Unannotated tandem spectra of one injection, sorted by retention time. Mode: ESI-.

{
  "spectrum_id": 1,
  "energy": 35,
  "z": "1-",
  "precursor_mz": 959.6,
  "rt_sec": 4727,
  "peak_list": [[912.5,7],[913.1,100]]
}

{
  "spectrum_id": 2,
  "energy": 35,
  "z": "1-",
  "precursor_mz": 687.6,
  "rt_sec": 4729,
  "peak_list": [[641.5,100],[642.5,18]]
}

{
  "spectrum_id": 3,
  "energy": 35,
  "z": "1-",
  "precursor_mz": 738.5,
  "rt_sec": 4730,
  "peak_list": [[279.2,100],[280.3,14],[476.2,12]]
}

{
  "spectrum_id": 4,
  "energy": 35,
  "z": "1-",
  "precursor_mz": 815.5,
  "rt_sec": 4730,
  "peak_list": [[537.3,25],[538.2,8],[559.1,100],[560.1,16],[561.3,5]]
}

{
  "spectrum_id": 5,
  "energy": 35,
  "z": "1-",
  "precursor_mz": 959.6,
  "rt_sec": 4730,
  "peak_list": [[635.2,5],[912.5,9],[913.1,100]]
}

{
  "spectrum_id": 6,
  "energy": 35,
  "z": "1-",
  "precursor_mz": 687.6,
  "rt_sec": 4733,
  "peak_list": [[641.5,100],[642.5,18]]
}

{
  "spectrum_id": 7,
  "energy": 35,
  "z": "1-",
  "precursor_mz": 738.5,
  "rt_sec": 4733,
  "peak_list": [[279.2,100],[280.2,14],[476.2,24]]
}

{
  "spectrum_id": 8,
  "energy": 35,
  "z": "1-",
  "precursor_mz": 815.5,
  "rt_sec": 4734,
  "peak_list": [[537.2,34],[538.4,9],[555.3,6],[559.2,100],[560.2,30]]
}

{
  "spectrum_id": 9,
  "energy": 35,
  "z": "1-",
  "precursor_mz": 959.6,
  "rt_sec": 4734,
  "peak_list": [[912.5,5],[913.1,100]]
}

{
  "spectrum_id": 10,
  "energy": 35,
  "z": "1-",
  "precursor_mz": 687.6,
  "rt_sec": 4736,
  "peak_list": [[641.5,100],[642.5,17]]
}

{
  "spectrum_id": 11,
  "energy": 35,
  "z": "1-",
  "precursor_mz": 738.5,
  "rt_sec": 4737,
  "peak_list": [[279.2,100],[280.3,14],[476.3,25]]
}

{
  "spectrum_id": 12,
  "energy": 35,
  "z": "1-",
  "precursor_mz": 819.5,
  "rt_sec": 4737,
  "peak_list": [[277.1,100],[278.2,9],[513.0,19],[559.4,4],[560.3,8],[561.2,8],[749.7,4],[750.5,4],[771.7,5],[773.0,74],[774.2,14]]
}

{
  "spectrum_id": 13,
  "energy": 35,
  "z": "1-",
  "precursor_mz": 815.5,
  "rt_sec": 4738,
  "peak_list": [[537.2,39],[555.3,4],[559.2,100],[560.2,31],[769.4,6]]
}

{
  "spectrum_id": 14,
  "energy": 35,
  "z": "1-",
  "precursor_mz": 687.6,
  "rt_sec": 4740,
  "peak_list": [[641.5,100],[642.5,19]]
}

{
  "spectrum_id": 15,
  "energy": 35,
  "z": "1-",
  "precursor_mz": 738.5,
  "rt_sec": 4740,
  "peak_list": [[279.2,100],[280.2,14],[476.1,15]]
}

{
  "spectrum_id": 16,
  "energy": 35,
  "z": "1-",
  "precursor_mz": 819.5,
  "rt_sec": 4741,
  "peak_list": [[277.2,100],[278.3,5],[512.9,20],[560.1,6],[561.3,6],[773.0,59],[774.0,11]]
}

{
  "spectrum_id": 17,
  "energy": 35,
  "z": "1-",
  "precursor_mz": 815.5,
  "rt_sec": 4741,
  "peak_list": [[537.2,27],[538.3,12],[555.1,7],[559.2,100],[560.2,32],[745.6,4],[769.2,16]]
}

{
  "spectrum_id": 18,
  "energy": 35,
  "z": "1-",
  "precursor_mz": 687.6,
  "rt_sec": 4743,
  "peak_list": [[641.5,100],[642.5,17]]
}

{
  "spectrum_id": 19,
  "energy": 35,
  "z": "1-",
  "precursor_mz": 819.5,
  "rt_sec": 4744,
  "peak_list": [[277.2,100],[278.1,7],[512.9,22],[514.0,4],[561.3,7],[749.2,5],[750.1,4],[773.0,61],[774.0,14]]
}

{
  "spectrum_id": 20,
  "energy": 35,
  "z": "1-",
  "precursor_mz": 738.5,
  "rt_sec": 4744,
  "peak_list": [[279.2,100],[280.3,16],[476.2,14]]
}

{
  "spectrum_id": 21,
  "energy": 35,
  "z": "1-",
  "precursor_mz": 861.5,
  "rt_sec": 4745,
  "peak_list": [[355.1,43],[541.0,35],[709.4,37],[723.3,35],[724.9,24],[725.5,30],[792.2,41],[793.4,57],[805.3,34],[812.3,48],[814.5,100],[815.3,31],[816.1,29],[842.5,25]]
}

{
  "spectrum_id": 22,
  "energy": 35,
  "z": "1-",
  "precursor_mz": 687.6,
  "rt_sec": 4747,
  "peak_list": [[641.5,100],[642.5,16]]
}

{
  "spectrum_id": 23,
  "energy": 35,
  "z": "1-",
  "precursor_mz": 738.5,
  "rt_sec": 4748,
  "peak_list": [[279.2,100],[280.1,14],[476.2,13]]
}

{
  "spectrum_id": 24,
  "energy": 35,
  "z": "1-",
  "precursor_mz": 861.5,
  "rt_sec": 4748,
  "peak_list": [[344.1,27],[437.0,20],[539.2,32],[599.4,21],[723.7,35],[743.0,21],[763.1,19],[781.1,30],[793.4,31],[813.3,38],[814.2,79],[815.3,55],[816.4,20],[843.2,100]]
}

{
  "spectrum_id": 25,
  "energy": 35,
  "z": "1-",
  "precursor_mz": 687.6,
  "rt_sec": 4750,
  "peak_list": [[641.5,100],[642.6,16]]
}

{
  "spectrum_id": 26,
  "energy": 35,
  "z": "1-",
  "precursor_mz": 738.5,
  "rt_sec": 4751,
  "peak_list": [[279.2,100],[280.2,12],[458.2,4],[476.2,20]]
}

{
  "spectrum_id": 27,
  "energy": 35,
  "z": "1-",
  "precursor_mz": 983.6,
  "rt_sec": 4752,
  "peak_list": [[937.0,100]]
}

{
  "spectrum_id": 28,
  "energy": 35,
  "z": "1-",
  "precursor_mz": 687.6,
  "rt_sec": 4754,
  "peak_list": [[641.5,100],[642.6,16]]
}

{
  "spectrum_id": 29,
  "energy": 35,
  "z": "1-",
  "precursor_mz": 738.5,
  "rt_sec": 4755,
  "peak_list": [[279.3,100],[280.3,13],[476.2,14]]
}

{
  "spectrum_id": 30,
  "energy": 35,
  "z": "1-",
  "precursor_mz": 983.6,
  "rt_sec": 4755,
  "peak_list": [[937.1,100]]
}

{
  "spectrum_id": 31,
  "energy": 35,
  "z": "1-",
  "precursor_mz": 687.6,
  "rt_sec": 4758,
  "peak_list": [[641.5,100],[642.5,20]]
}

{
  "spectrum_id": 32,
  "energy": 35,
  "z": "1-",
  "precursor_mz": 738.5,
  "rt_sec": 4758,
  "peak_list": [[279.2,100],[280.3,13],[476.3,14],[477.3,4]]
}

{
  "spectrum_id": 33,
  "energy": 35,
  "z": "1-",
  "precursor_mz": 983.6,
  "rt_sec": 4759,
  "peak_list": [[937.1,100]]
}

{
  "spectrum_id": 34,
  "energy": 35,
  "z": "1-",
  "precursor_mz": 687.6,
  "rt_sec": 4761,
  "peak_list": [[641.5,100],[642.6,18]]
}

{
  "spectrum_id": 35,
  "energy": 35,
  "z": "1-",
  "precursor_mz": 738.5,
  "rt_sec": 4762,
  "peak_list": [[279.2,100],[280.3,17],[476.1,14]]
}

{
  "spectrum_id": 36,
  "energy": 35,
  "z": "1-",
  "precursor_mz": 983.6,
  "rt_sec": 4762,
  "peak_list": [[657.0,4],[659.1,5],[937.1,100]]
}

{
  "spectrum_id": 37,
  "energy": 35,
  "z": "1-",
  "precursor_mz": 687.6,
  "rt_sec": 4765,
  "peak_list": [[641.5,100],[642.5,20]]
}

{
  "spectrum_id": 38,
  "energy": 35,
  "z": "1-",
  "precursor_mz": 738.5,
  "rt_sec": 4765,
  "peak_list": [[279.1,100],[280.3,13],[476.3,17]]
}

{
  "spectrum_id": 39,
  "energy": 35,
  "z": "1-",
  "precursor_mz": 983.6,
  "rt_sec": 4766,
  "peak_list": [[936.5,9],[937.1,100]]
}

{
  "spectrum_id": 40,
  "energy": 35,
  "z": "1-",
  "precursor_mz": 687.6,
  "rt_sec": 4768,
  "peak_list": [[641.5,100],[642.6,17]]
}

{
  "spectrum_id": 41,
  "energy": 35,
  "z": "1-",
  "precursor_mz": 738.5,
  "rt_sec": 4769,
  "peak_list": [[279.2,100],[280.2,15],[476.1,8]]
}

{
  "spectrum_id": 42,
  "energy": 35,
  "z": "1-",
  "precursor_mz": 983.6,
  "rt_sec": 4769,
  "peak_list": [[657.0,5],[659.0,4],[937.1,100]]
}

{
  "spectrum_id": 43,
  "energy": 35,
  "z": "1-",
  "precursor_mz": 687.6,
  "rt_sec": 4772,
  "peak_list": [[641.5,100],[642.6,21]]
}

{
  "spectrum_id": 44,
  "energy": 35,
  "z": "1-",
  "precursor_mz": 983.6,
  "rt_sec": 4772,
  "peak_list": [[657.0,5],[937.0,100]]
}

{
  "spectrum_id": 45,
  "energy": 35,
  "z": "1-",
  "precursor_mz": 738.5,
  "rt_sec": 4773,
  "peak_list": [[279.2,100],[280.3,11],[476.1,20]]
}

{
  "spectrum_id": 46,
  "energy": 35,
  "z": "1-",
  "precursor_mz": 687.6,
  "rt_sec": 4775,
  "peak_list": [[641.5,100],[642.6,20]]
}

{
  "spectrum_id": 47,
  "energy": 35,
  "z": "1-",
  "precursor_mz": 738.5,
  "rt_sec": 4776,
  "peak_list": [[279.2,100],[280.1,17],[476.1,15]]
}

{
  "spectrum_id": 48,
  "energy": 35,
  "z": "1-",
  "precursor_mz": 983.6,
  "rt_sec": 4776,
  "peak_list": [[937.1,100]]
}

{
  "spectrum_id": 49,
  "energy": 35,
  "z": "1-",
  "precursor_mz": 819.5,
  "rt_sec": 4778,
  "peak_list": [[277.1,100],[512.9,25],[772.9,73]]
}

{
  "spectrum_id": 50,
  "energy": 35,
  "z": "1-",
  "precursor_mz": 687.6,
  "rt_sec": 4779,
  "peak_list": [[641.5,100],[642.6,20]]
}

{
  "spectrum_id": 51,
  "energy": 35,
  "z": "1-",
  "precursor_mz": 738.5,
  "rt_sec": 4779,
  "peak_list": [[279.2,100],[280.2,17],[476.1,13]]
}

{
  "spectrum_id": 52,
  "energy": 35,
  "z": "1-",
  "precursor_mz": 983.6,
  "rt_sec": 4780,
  "peak_list": [[659.0,4],[937.0,100],[938.1,4]]
}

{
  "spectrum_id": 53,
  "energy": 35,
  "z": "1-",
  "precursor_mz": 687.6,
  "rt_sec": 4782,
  "peak_list": [[641.5,100],[642.5,17]]
}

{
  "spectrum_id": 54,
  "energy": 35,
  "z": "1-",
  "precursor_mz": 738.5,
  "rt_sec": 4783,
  "peak_list": [[279.1,100],[280.2,13],[476.3,10]]
}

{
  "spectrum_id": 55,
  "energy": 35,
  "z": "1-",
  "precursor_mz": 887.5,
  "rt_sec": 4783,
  "peak_list": [[632.9,16],[646.4,19],[649.5,30],[735.6,16],[741.5,26],[752.1,19],[807.4,18],[820.3,21],[828.2,16],[831.2,48],[832.6,33],[839.0,48],[840.0,80],[841.2,100]]
}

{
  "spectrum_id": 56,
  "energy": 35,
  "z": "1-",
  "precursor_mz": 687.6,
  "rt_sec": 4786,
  "peak_list": [[641.5,100],[642.5,18]]
}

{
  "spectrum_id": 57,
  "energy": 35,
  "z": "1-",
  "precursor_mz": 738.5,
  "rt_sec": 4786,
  "peak_list": [[279.2,100],[280.4,11],[476.4,11]]
}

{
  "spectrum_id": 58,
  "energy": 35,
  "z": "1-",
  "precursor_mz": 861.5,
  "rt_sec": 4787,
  "peak_list": [[579.3,62],[605.3,90],[723.3,70],[724.6,49],[771.2,62],[793.8,90],[794.5,55],[795.6,59],[812.9,59],[814.4,68],[815.5,65],[823.2,54],[825.4,65],[843.2,100]]
}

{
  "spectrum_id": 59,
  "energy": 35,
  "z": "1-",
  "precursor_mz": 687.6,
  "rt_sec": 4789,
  "peak_list": [[641.5,100],[642.5,20]]
}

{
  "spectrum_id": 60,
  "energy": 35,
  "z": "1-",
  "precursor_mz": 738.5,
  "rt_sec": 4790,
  "peak_list": [[279.2,100],[280.3,14],[476.1,12]]
}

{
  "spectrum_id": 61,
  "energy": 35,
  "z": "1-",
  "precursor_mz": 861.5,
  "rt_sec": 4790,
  "peak_list": [[323.6,13],[415.5,16],[523.2,10],[579.2,10],[731.9,12],[791.2,25],[793.0,46],[793.7,23],[794.6,19],[814.3,100],[815.5,71],[816.7,20],[827.1,28],[843.5,10]]
}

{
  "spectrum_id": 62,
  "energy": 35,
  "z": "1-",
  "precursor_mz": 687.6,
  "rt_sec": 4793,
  "peak_list": [[641.5,100],[642.5,18]]
}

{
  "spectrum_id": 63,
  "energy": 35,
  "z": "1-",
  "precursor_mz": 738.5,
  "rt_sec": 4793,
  "peak_list": [[279.1,100],[280.3,13],[476.3,14]]
}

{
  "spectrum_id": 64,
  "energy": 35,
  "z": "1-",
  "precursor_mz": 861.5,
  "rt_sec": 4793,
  "peak_list": [[323.5,36],[600.2,51],[641.0,81],[741.1,90],[767.9,75],[779.4,40],[792.9,45],[793.8,59],[799.1,100],[805.2,54],[815.6,97],[824.9,42],[833.6,60],[843.7,56]]
}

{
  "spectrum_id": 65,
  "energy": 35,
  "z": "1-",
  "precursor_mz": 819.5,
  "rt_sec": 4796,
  "peak_list": [[277.2,100],[278.1,5],[512.9,21],[773.0,57],[774.0,7]]
}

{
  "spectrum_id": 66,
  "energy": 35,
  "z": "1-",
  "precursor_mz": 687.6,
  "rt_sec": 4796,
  "peak_list": [[641.5,100],[642.5,16]]
}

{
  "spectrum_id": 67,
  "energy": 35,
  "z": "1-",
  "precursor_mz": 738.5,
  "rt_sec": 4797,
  "peak_list": [[279.2,100],[280.3,14],[476.2,16],[477.4,5]]
}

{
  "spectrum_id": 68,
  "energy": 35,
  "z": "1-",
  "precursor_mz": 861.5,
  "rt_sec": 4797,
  "peak_list": [[432.3,26],[531.3,26],[549.8,28],[580.1,36],[741.0,76],[766.2,22],[770.4,34],[776.7,26],[792.5,66],[794.8,22],[813.3,100],[814.8,22],[841.5,43],[843.5,29]]
}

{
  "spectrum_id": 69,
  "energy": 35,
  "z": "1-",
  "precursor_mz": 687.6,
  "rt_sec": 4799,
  "peak_list": [[641.5,100],[642.5,18]]
}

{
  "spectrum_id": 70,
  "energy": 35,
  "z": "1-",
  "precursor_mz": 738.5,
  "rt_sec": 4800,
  "peak_list": [[279.2,100],[280.3,13],[476.2,15]]
}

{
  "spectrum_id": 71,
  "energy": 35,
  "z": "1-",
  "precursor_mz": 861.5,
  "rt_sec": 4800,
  "peak_list": [[340.9,54],[513.2,35],[625.6,90],[641.1,28],[714.4,50],[717.6,69],[722.9,23],[732.5,37],[739.6,28],[793.3,82],[814.7,100],[816.3,73],[843.4,46],[846.4,53]]
}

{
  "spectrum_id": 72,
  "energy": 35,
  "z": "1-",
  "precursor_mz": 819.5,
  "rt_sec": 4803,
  "peak_list": [[277.1,100],[278.2,12],[513.0,14],[514.0,13],[626.8,6],[637.8,6],[685.8,7],[714.4,13],[734.2,6],[735.7,5],[738.3,6],[773.0,71],[774.0,22],[803.1,8]]
}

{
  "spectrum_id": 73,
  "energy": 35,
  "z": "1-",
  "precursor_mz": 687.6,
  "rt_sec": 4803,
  "peak_list": [[464.4,5],[496.8,9],[552.8,13],[554.9,5],[580.9,5],[600.7,6],[602.4,26],[616.8,4],[640.0,5],[640.8,20],[641.6,100],[642.5,34],[644.7,5],[668.7,7]]
}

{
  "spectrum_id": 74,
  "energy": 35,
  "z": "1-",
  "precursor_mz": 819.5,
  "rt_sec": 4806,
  "peak_list": [[277.3,100],[278.3,12],[513.2,32],[674.8,12],[733.6,40],[734.5,55],[735.6,45],[736.7,31],[751.9,14],[772.7,94],[773.8,58],[774.7,36],[775.5,19],[799.8,26]]
}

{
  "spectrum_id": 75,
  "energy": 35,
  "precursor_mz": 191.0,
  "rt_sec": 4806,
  "peak_list": [[111.0,13],[145.9,5],[146.8,100],[147.9,5]]
}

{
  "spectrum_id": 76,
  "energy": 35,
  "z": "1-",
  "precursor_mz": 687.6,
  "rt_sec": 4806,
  "peak_list": [[541.9,13],[597.9,16],[601.1,23],[602.4,22],[613.8,12],[615.3,13],[639.5,18],[640.5,16],[641.5,88],[642.5,77],[643.4,18],[644.7,100],[685.4,33],[687.5,87]]
}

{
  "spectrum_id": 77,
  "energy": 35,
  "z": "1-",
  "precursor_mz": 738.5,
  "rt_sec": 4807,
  "peak_list": [[279.3,100],[591.0,32],[648.5,11],[652.7,21],[653.7,26],[654.6,12],[655.5,13],[690.8,22],[692.8,16],[693.8,35],[694.9,12],[695.6,16],[706.3,14],[724.5,29]]
}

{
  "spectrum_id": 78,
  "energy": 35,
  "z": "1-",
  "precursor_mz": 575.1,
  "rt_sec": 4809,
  "peak_list": [[501.1,11],[502.1,5],[529.1,17],[530.0,22],[531.0,100],[531.9,38]]
}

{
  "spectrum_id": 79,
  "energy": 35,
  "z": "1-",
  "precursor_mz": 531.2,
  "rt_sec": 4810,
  "peak_list": [[457.2,12],[458.2,10],[475.1,15],[486.0,10],[486.9,13],[487.9,5],[499.0,14],[500.0,15],[501.0,100],[502.0,31],[517.1,8],[518.0,10],[519.1,45],[520.0,11]]
}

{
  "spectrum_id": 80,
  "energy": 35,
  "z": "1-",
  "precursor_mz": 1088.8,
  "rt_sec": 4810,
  "peak_list": [[712.5,17],[713.5,5],[756.6,4],[757.7,6],[758.3,45],[759.3,12],[1004.1,8],[1040.5,10],[1041.7,15],[1042.5,100],[1043.5,19],[1069.7,6]]
}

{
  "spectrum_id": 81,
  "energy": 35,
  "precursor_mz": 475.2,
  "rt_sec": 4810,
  "peak_list": [[428.0,15],[429.1,100],[430.1,71],[431.1,26],[432.1,11],[446.7,48],[447.9,12],[453.1,11],[454.4,11],[455.2,39],[456.2,14],[457.1,64],[458.2,18],[475.1,25]]
}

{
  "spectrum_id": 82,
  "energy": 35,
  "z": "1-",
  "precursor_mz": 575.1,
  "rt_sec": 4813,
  "peak_list": [[501.0,19],[502.4,5],[517.9,9],[519.0,7],[529.0,34],[530.1,44],[531.0,100],[531.9,42],[532.7,10]]
}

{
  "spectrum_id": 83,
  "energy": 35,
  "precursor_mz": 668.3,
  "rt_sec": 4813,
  "peak_list": [[202.0,23],[262.1,90],[402.0,34],[404.1,22],[405.0,42],[447.0,100],[448.0,22],[465.0,36],[520.6,21],[594.5,20],[609.6,25],[620.9,31],[622.4,47],[626.3,51]]
}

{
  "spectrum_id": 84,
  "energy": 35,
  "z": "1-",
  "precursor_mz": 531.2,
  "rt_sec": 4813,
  "peak_list": [[457.1,30],[471.9,7],[472.7,37],[474.8,21],[476.3,12],[485.9,17],[487.0,23],[499.0,22],[500.1,52],[501.0,100],[502.2,36],[518.2,18],[519.0,64],[520.0,11]]
}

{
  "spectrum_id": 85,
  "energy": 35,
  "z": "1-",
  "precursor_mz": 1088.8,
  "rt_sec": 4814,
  "peak_list": [[710.6,4],[712.3,11],[714.5,4],[757.3,15],[758.2,40],[759.3,13],[942.1,6],[1040.5,17],[1041.6,12],[1042.4,100],[1043.5,25],[1064.8,7],[1069.5,5]]
}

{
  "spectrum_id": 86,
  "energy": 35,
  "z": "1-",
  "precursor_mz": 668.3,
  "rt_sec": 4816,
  "peak_list": [[202.1,13],[262.0,63],[447.0,100],[448.3,11],[464.9,32],[466.0,8],[610.8,11],[621.1,11],[622.4,17],[624.5,8],[626.2,16],[648.8,8],[650.1,14],[659.0,9]]
}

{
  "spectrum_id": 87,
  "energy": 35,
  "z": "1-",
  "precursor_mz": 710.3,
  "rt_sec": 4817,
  "peak_list": [[321.8,23],[465.0,31],[502.2,8],[507.0,100],[508.1,12],[524.7,38],[608.2,38],[623.6,10],[652.7,16],[653.7,23],[664.0,8],[665.0,18],[667.5,8],[692.2,27]]
}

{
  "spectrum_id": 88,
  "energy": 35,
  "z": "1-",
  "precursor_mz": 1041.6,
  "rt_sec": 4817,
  "peak_list": [[631.2,100],[857.2,81],[928.9,5],[968.3,5],[971.8,5],[994.6,7]]
}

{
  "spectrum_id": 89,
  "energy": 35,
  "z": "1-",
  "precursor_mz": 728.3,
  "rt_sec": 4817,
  "peak_list": [[507.9,8],[625.3,12],[627.2,5],[659.0,14],[660.8,5],[662.1,8],[668.1,36],[668.8,12],[669.8,6],[681.6,5],[683.9,5],[697.9,12],[709.7,100],[710.4,23]]
}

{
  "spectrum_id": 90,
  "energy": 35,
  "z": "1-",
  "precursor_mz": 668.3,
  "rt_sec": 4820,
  "peak_list": [[202.2,25],[262.1,84],[304.1,22],[358.1,15],[403.1,14],[403.9,19],[405.1,30],[447.1,100],[465.0,69],[466.1,21],[608.6,19],[611.0,15],[623.3,18],[626.3,36]]
}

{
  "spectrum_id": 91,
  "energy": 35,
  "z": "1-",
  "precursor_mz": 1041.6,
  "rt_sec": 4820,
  "peak_list": [[631.1,78],[819.8,6],[857.3,100]]
}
